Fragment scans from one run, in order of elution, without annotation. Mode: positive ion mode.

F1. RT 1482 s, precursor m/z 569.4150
# big peaks [> 40 %]
288.2863
# mid-size peaks [10–40 %]
428.4687, 497.4321, 509.3747, 551.3654, 552.4711
# small peaks [≤ 10 %]
284.2334, 285.3239, 286.3488, 287.2657, 429.4980, 481.5338, 523.5618, 560.5286

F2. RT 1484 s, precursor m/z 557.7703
# big peaks [> 40 %]
522.4993, 539.4693, 540.4869
# mid-size peaks [10–40 %]
255.2773, 311.3586, 371.0510, 417.0032, 460.5000, 483.4594, 497.4387, 499.4407, 515.4158, 521.5251, 523.5016

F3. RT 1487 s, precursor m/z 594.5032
# big peaks [> 40 %]
313.2354, 344.1922, 346.2076
# mid-size peaks [10–40 %]
263.2365, 280.2632, 282.2786, 313.7366
# small peaks [≤ 10 %]
234.0828, 245.2261, 248.0985, 257.1730, 264.1807, 265.2525, 362.2026

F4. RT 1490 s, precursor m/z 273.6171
# big peaks [> 40 %]
217.2010, 255.2592, 256.1674
# mid-size peaks [10–40 %]
106.8794, 189.1526, 198.1251, 238.8655, 245.2832, 257.1257, 264.7300
# small peaks [≤ 10 %]
149.0638, 187.1212, 213.0166, 243.1805

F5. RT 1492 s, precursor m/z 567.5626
# big peaks [> 40 %]
283.2875, 284.2691, 285.2964, 549.5543
# mid-size peaks [10–40 %]
286.2906, 423.4920, 426.7584, 435.4018, 493.4738, 495.4664, 507.4857, 509.5514, 535.4798, 537.3688

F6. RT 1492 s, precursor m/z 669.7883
# big peaks [> 40 %]
369.1818, 613.2667
# mid-size peaks [10–40 %]
557.2061, 614.2733
# small peaks [≤ 10 %]
104.0252, 107.0002, 130.0866, 201.0506, 219.1694, 278.3038, 344.1985, 370.1858, 463.0721, 621.6174

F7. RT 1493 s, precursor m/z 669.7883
# big peaks [> 40 %]
613.3605
# mid-size peaks [10–40 %]
369.2050, 614.3446
# small peaks [≤ 10 %]
388.1913, 389.1083, 528.3873, 537.5738, 557.4671, 609.4644, 625.5350, 633.5756, 651.5004, 652.5957, 653.4661

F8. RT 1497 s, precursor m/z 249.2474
# big peaks [> 40 %]
122.0653, 136.0580, 149.1093, 150.0944, 151.0773, 164.1451, 165.1978, 178.1632
# mid-size peaks [10–40 %]
135.0393, 137.0770, 163.1257, 166.1479, 179.1835, 193.1776

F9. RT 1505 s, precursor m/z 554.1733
# big peaks [> 40 %]
536.4888, 537.5170
# mid-size peaks [10–40 %]
283.2705, 284.2809, 535.6784
# small peaks [≤ 10 %]
282.2957, 327.3192, 371.1054, 413.1285, 449.4927, 493.4329, 494.4393, 495.5126, 498.4517

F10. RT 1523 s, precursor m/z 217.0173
# big peaks [> 40 %]
155.0628, 156.9780, 173.0679, 199.0374
# mid-size peaks [10–40 %]
128.9961, 133.0234, 147.1407, 161.1363, 175.0574, 189.2288
# small peaks [≤ 10 %]
87.0697, 119.1242, 135.0609, 197.9709

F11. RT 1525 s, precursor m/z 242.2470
# big peaks [> 40 %]
224.1817, 225.1516
# mid-size peaks [10–40 %]
88.0135, 206.1503, 207.1368
# small peaks [≤ 10 %]
102.0387, 128.0133, 142.0826, 172.0563, 182.1557, 183.2069, 200.2053, 205.1668, 223.1507

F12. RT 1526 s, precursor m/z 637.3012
# big peaks [> 40 %]
525.1785, 581.2414
# mid-size peaks [10–40 %]
337.0232, 393.0858
# small peaks [≤ 10 %]
147.1167, 239.0468, 353.1867, 356.2023, 469.1160, 637.3008

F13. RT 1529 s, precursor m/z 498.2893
# big peaks [> 40 %]
216.9659
# mid-size peaks [10–40 %]
304.2761, 480.5152, 481.3678
# small peaks [≤ 10 %]
344.4198, 365.1954, 366.1519, 410.3748, 438.3218, 440.3637, 441.4303, 442.3261, 454.5208, 479.4411

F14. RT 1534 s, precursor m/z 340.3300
# big peaks [> 40 %]
322.3401
# mid-size peaks [10–40 %]
266.2229, 269.2022, 323.3688
# small peaks [≤ 10 %]
186.0692, 200.0461, 214.1562, 252.3016, 265.2665, 270.1062, 280.2620, 284.1909, 287.2889, 298.3233

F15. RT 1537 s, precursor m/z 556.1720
# big peaks [> 40 %]
415.0499, 538.4044
# mid-size peaks [10–40 %]
311.2556, 371.1952, 415.8963, 495.3127, 496.3214, 513.3831, 520.3471, 521.3438, 537.4252, 539.4677, 547.6105
# small peaks [≤ 10 %]
373.1178

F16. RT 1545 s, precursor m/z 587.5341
# big peaks [> 40 %]
531.3043, 532.3805, 569.4548
# mid-size peaks [10–40 %]
282.3194, 306.3410, 446.7166, 447.5342, 502.3708, 527.5330, 529.3969, 530.5509, 543.6306, 544.4072, 570.4984

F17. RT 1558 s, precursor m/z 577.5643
# big peaks [> 40 %]
296.2864
# mid-size peaks [10–40 %]
282.2308, 308.2119, 517.3978, 559.5117, 560.4961
# small peaks [≤ 10 %]
247.2687, 265.2392, 360.2768, 503.3833, 518.4871, 519.4817, 522.4390, 568.9350

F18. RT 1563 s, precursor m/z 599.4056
# big peaks [> 40 %]
219.1740, 220.1775
# mid-size peaks [10–40 %]
221.1804
# small peaks [≤ 10 %]
128.9547, 348.3272

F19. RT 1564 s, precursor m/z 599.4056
# big peaks [> 40 %]
219.0814, 220.0937, 221.0735
# mid-size peaks [10–40 %]
581.6653, 582.4087
# small peaks [≤ 10 %]
203.1415, 204.1169, 525.5644, 526.4114, 580.7204, 590.7492

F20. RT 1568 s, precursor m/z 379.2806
# big peaks [> 40 %]
361.3288
# mid-size peaks [10–40 %]
319.3087, 320.2042, 323.2987, 343.3992
# small peaks [≤ 10 %]
123.0273, 137.1389, 191.1859, 321.3269, 333.2412, 337.3810, 338.2298, 362.3284, 370.9291

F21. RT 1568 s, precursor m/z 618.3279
# big peaks [> 40 %]
618.3249
# mid-size peaks [10–40 %]
128.9536, 336.1846, 533.3770, 542.4489
# small peaks [≤ 10 %]
108.9563, 172.9649, 201.1141, 327.2274, 473.2932

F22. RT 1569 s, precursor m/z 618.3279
# big peaks [> 40 %]
336.2947, 533.4634, 600.6245, 601.6010
# mid-size peaks [10–40 %]
314.3137, 327.3773, 337.3096, 478.5696, 506.6049, 542.5716, 558.5770, 560.5862, 583.5491, 599.6603

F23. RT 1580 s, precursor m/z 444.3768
# big peaks [> 40 %]
176.9597, 426.4169, 427.3438
# mid-size peaks [10–40 %]
381.3840, 384.3430, 388.4078, 429.1864, 435.4891
# small peaks [≤ 10 %]
341.3767, 360.2550, 365.3568, 385.3312, 409.3626, 428.3465

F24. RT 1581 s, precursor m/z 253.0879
# big peaks [> 40 %]
194.9672, 210.9487, 235.1094
# mid-size peaks [10–40 %]
169.0403, 193.1016, 196.1602, 217.1294, 236.2042
# small peaks [≤ 10 %]
109.0415, 138.1168, 151.0416, 178.1872, 197.1436, 218.1720

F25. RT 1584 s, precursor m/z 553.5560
# big peaks [> 40 %]
270.2415, 271.2526, 282.2562, 283.2533, 284.2754
# mid-size peaks [10–40 %]
272.2469, 535.4802
# small peaks [≤ 10 %]
199.2095, 265.2870, 266.2299, 311.2872, 493.5154, 495.4978, 536.5203

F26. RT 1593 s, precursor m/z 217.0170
# big peaks [> 40 %]
155.0384, 157.1020, 172.9885, 199.0714
# mid-size peaks [10–40 %]
111.0888, 161.0233, 175.0711, 176.0294, 200.0569
# small peaks [≤ 10 %]
115.0807, 119.0698, 129.0516, 147.0487, 189.1221

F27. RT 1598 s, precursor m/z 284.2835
# big peaks [> 40 %]
248.2551, 266.2759, 267.2662
# mid-size peaks [10–40 %]
249.2542
# small peaks [≤ 10 %]
150.1216, 164.1346, 171.1281, 178.1609, 185.1652, 192.1566, 199.1608, 213.2119, 227.2206, 265.2907

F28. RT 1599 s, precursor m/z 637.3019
# big peaks [> 40 %]
165.0310, 353.1870
# mid-size peaks [10–40 %]
241.0623, 297.1245, 337.0235, 393.0859, 525.1646, 525.2278, 581.2170, 581.2900
# small peaks [≤ 10 %]
147.1167, 229.0986, 239.0829, 469.1141

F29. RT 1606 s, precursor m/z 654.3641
# big peaks [> 40 %]
637.4617
# mid-size peaks [10–40 %]
636.8398
# small peaks [≤ 10 %]
241.2516, 452.9298, 511.5239, 522.8350, 546.1067, 569.3027, 593.3187, 596.6601, 598.3229, 610.4235, 616.0641, 635.9357

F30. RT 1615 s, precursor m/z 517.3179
# big peaks [> 40 %]
323.1850, 499.3279
# mid-size peaks [10–40 %]
321.1528, 429.3013, 457.2736, 459.4022, 481.2999, 500.3354
# small peaks [≤ 10 %]
387.2924, 389.3305, 401.4893, 432.1964, 461.3816, 473.2968

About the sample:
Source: Homo sapiens
Instrument: LTQ Orbitrap Velos
Time: 7 hours
Method: lipidomics, positive mode
Material: Calu-3 2B4 cells
Treatment: MERS-CoV delta35 mutant infection
Study: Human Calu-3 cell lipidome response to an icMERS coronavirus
